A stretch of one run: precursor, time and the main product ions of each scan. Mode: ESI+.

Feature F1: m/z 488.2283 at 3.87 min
182.096, 10; 183.102, 100; 184.106, 13; 199.098, 2

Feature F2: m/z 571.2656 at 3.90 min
129.100, 5; 136.074, 1; 182.098, 2; 183.101, 11; 184.102, 2; 185.177, 1; 196.108, 2; 197.119, 1; 198.121, 2; 213.123, 1;
237.133, 1; 241.156, 2; 263.116, 3; 264.124, 29; 265.109, 27; 266.114, 7; 281.123, 2; 282.133, 14; 283.138, 11; 284.151, 2;
293.212, 2; 315.132, 2; 327.155, 2; 356.156, 3; 368.200, 2; 372.183, 2; 384.705, 2; 409.192, 2; 410.183, 2; 428.179, 2;
473.239, 2; 535.046, 2; 535.291, 2; 553.251, 2; 555.269, 2; 571.264, 100

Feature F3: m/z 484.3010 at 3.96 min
84.080, 3; 110.072, 16; 130.069, 4; 137.057, 4; 142.127, 4; 147.114, 3; 156.076, 25; 157.080, 3; 164.071, 3; 171.104, 3;
182.097, 41; 183.101, 100; 184.102, 3; 193.120, 3; 197.122, 3; 215.132, 4; 253.190, 5; 261.167, 3; 269.190, 6; 271.209, 4;
287.199, 3; 307.170, 5; 325.194, 4; 332.225, 3; 367.227, 7; 369.120, 3; 371.179, 3; 379.264, 4; 385.248, 6; 415.227, 3;
420.288, 5; 438.298, 10; 466.297, 5; 482.210, 6; 482.293, 5; 484.301, 76

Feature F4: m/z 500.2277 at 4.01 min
196.112, 11; 197.117, 100; 198.122, 10; 213.114, 3

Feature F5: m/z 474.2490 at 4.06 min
179.092, 2; 182.096, 11; 183.102, 100; 184.105, 12; 190.070, 2

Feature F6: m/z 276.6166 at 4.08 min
106.064, 6; 117.068, 8; 120.092, 7; 129.107, 6; 130.087, 7; 131.095, 6; 137.043, 6; 145.063, 8; 149.013, 6; 151.087, 9;
154.085, 13; 155.091, 6; 164.109, 6; 168.085, 8; 169.085, 10; 171.072, 8; 176.971, 7; 177.078, 7; 179.109, 8; 182.098, 40;
183.103, 100; 184.110, 16; 191.062, 6; 196.105, 7; 197.078, 6; 197.119, 49; 198.122, 16; 201.020, 7; 202.857, 6; 224.129, 6;
229.090, 6; 238.840, 6; 247.094, 6; 251.087, 7; 257.051, 6; 272.145, 10

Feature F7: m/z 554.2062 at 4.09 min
183.102, 4; 197.118, 14; 198.119, 3; 262.053, 11; 263.059, 100; 264.062, 12; 265.056, 4

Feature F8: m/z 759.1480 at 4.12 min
129.103, 6; 183.102, 4; 199.105, 2; 199.180, 3; 249.111, 2; 492.126, 3; 505.128, 5; 547.132, 4; 563.157, 3; 564.149, 7;
565.157, 11; 566.158, 8; 590.155, 3; 592.135, 6; 593.146, 27; 594.153, 4; 595.106, 16; 596.113, 4; 597.113, 3; 606.157, 4;
607.174, 3; 638.138, 4; 640.142, 12; 641.135, 3; 668.100, 3; 670.104, 12; 671.106, 8; 672.113, 12; 673.122, 4; 688.115, 5;
689.115, 4; 713.137, 13; 714.125, 4; 741.138, 4; 757.146, 6; 759.148, 100

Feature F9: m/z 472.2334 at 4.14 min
182.096, 12; 183.102, 100; 184.105, 12

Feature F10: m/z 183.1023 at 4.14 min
80.051, 2; 87.023, 2; 111.069, 3; 115.059, 2; 116.062, 3; 117.057, 6; 127.058, 2; 129.069, 3; 130.075, 3; 132.066, 2;
135.011, 2; 139.054, 5; 140.056, 5; 141.064, 5; 142.073, 6; 143.076, 4; 144.083, 8; 146.070, 2; 152.062, 6; 153.069, 2;
154.075, 9; 155.026, 2; 155.068, 3; 155.089, 3; 156.076, 2; 165.069, 14; 166.076, 68; 167.075, 19; 168.082, 17; 169.061, 4;
169.082, 5; 170.065, 3; 180.078, 15; 181.087, 74; 181.119, 3; 183.102, 100

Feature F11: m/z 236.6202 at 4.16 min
79.058, 5; 80.062, 2; 102.052, 2; 115.054, 2; 117.055, 3; 128.051, 5; 130.066, 3; 146.060, 5; 157.091, 2; 158.059, 2;
165.069, 7; 166.077, 26; 167.076, 6; 168.079, 4; 181.087, 10; 182.096, 24; 183.074, 2; 183.102, 100; 184.075, 2; 184.107, 23;
185.111, 5; 198.067, 3; 198.105, 2; 199.073, 21; 200.081, 5

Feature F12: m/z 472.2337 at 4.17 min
182.096, 14; 183.102, 100; 184.105, 12

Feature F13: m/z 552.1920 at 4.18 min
179.090, 3; 182.097, 10; 183.102, 100; 184.106, 11; 262.053, 6; 263.059, 51; 264.063, 7; 274.145, 2; 456.239, 2

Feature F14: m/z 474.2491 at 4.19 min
182.096, 11; 183.102, 100; 184.105, 15

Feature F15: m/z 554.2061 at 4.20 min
166.052, 3; 179.092, 3; 182.097, 11; 183.102, 100; 184.105, 15; 185.112, 2; 262.055, 4; 263.059, 56; 264.062, 9

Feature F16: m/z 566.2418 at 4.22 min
195.101, 3; 197.118, 4; 210.128, 12; 211.133, 100; 212.137, 17; 277.073, 2

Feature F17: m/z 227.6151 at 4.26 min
92.059, 4; 101.063, 5; 102.044, 3; 104.043, 4; 109.065, 3; 116.054, 7; 118.067, 8; 127.064, 4; 129.062, 3; 131.090, 4;
133.085, 3; 143.076, 4; 145.049, 10; 146.058, 6; 147.061, 4; 149.063, 4; 152.107, 3; 156.081, 3; 157.095, 4; 158.058, 5;
161.066, 3; 165.071, 8; 166.076, 31; 167.077, 12; 169.928, 3; 170.075, 3; 170.094, 3; 171.082, 4; 172.040, 7; 180.084, 6;
182.096, 13; 183.102, 100; 184.108, 27; 185.114, 6; 199.071, 32; 202.081, 4

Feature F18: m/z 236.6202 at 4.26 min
92.053, 3; 116.048, 3; 128.050, 2; 144.044, 5; 146.060, 5; 158.059, 2; 165.069, 6; 166.076, 18; 167.080, 8; 168.081, 3;
170.097, 2; 172.039, 7; 181.087, 7; 182.097, 14; 183.102, 100; 184.108, 20; 199.073, 13; 200.077, 2

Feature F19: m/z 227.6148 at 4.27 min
91.055, 8; 92.057, 4; 106.062, 4; 129.075, 4; 131.086, 5; 136.042, 5; 140.083, 4; 141.056, 5; 143.071, 5; 144.043, 6;
144.078, 9; 145.084, 7; 146.059, 4; 146.084, 4; 146.974, 4; 157.089, 4; 165.066, 7; 166.075, 33; 167.078, 14; 168.078, 8;
168.118, 4; 169.059, 4; 172.040, 7; 178.998, 4; 180.140, 5; 181.090, 4; 182.095, 22; 183.100, 100; 184.072, 4; 184.107, 25;
186.934, 4; 196.076, 4; 198.067, 10; 199.075, 23; 200.072, 4; 206.045, 4

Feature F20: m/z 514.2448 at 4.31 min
182.095, 4; 183.101, 6; 197.119, 13; 210.089, 6; 210.126, 13; 211.097, 42; 211.133, 100; 212.103, 5; 212.136, 12; 227.127, 8;
443.188, 2; 511.310, 2; 512.335, 3; 514.251, 2

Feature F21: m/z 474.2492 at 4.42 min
182.095, 11; 183.102, 100; 184.106, 14

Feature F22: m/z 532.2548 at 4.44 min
182.096, 3; 183.102, 27; 184.087, 8; 224.106, 7; 225.112, 100; 226.116, 20

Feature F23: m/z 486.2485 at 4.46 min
196.111, 13; 197.118, 100; 198.121, 15

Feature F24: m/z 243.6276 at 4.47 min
146.060, 2; 155.085, 3; 166.078, 3; 169.089, 3; 170.078, 5; 171.100, 3; 180.083, 2; 181.086, 4; 182.095, 34; 183.102, 100;
184.105, 18; 196.111, 9; 197.117, 35; 198.120, 7; 200.106, 3

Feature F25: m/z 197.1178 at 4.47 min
105.062, 3; 107.080, 2; 116.060, 2; 127.106, 2; 128.063, 3; 129.065, 8; 135.042, 2; 139.057, 2; 142.079, 2; 148.088, 3;
152.063, 4; 153.070, 6; 154.078, 31; 155.060, 2; 155.084, 80; 156.087, 12; 157.091, 3; 163.072, 2; 165.070, 4; 166.074, 13;
167.084, 10; 168.089, 4; 169.097, 5; 176.952, 2; 180.084, 7; 181.086, 32; 182.093, 94; 182.142, 3; 183.096, 12; 195.103, 11;
197.118, 100

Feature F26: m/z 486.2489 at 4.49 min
183.103, 2; 196.112, 14; 197.118, 100; 198.121, 12

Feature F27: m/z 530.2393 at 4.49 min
182.095, 4; 183.102, 27; 184.087, 8; 224.106, 9; 225.112, 100; 226.115, 15

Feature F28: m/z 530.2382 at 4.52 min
182.097, 4; 183.102, 29; 184.086, 13; 185.087, 3; 224.107, 12; 225.112, 100; 226.117, 14

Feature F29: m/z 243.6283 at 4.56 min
91.050, 5; 92.055, 3; 99.064, 6; 116.050, 5; 144.044, 11; 146.060, 2; 155.079, 2; 162.052, 2; 163.061, 2; 166.076, 6;
169.087, 3; 170.077, 4; 172.039, 20; 173.041, 3; 180.081, 2; 181.086, 7; 182.095, 26; 183.102, 100; 184.107, 13; 185.114, 2;
190.050, 2; 196.110, 13; 197.118, 88; 198.121, 19; 200.105, 8

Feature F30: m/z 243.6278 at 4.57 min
91.049, 4; 99.063, 11; 116.049, 5; 131.073, 2; 144.044, 9; 145.050, 2; 146.061, 3; 155.082, 3; 156.082, 2; 159.067, 3;
163.064, 3; 169.088, 3; 170.077, 9; 172.038, 14; 174.056, 3; 180.079, 5; 181.086, 9; 182.095, 24; 183.102, 100; 184.107, 12;
185.111, 2; 188.032, 3; 196.111, 14; 197.118, 71; 198.121, 15; 199.100, 2; 199.126, 2; 200.106, 7

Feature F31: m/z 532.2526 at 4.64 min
142.940, 3; 146.058, 3; 148.073, 12; 149.091, 5; 155.085, 3; 182.095, 7; 183.102, 15; 184.086, 6; 185.086, 3; 190.050, 11;
195.103, 18; 197.123, 7; 199.096, 21; 200.095, 6; 201.109, 4; 211.131, 3; 223.135, 8; 224.109, 10; 225.111, 62; 226.118, 9;
226.157, 3; 240.099, 14; 241.107, 100; 241.143, 13; 241.198, 3; 241.227, 3; 242.110, 23; 243.112, 6; 256.129, 3; 272.126, 46;
273.128, 9; 274.141, 8; 290.134, 6; 292.156, 6; 514.288, 3; 527.266, 3

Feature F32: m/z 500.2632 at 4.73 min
196.111, 9; 197.117, 56; 198.121, 7; 210.127, 13; 211.097, 21; 211.133, 100; 212.100, 3; 212.136, 15; 500.263, 17

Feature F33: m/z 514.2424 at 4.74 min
182.096, 3; 183.102, 31; 184.086, 8; 224.106, 10; 225.112, 100; 226.115, 13

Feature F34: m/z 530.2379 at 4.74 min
182.095, 4; 183.101, 29; 184.087, 7; 224.106, 13; 225.112, 100; 226.115, 15; 241.106, 2

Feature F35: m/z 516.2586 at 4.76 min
179.093, 3; 182.095, 5; 183.102, 32; 184.085, 7; 224.106, 13; 225.112, 100; 226.115, 15

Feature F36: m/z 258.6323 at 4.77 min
93.068, 4; 110.976, 4; 116.062, 5; 117.059, 6; 118.066, 4; 120.079, 5; 121.066, 4; 128.051, 4; 132.088, 4; 146.062, 4;
147.068, 5; 156.092, 11; 158.061, 6; 166.078, 6; 167.029, 12; 167.069, 16; 168.075, 4; 169.090, 5; 170.079, 5; 175.103, 5;
176.077, 5; 182.093, 17; 183.048, 4; 183.100, 100; 184.106, 36; 185.088, 5; 186.128, 4; 200.109, 4; 204.080, 5; 214.119, 4;
219.087, 4; 224.105, 11; 225.110, 40; 226.127, 4; 227.133, 5; 228.103, 4

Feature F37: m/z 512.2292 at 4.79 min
182.096, 5; 183.102, 23; 184.087, 6; 224.106, 7; 225.113, 100; 226.116, 10; 447.240, 2; 465.252, 2

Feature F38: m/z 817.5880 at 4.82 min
159.118, 5; 161.133, 3; 313.217, 3; 319.245, 3; 337.255, 11; 338.258, 3; 343.265, 3; 355.265, 100; 356.268, 25; 357.272, 3;
373.275, 51; 374.279, 14

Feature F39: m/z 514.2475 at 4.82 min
182.097, 2; 183.103, 20; 184.088, 5; 224.108, 9; 225.114, 100; 226.118, 13

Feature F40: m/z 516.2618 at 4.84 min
182.097, 3; 183.103, 25; 184.088, 6; 224.108, 9; 225.114, 100; 226.117, 17

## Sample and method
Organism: Mus musculus
Instrument: impact
Extract: methanol-water (1:1)
Health: healthy
Material: caecum tissue
Method: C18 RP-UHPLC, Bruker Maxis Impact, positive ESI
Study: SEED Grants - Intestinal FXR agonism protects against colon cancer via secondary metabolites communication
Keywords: SEED Grants, Mouse, GNPS, Metabolomics
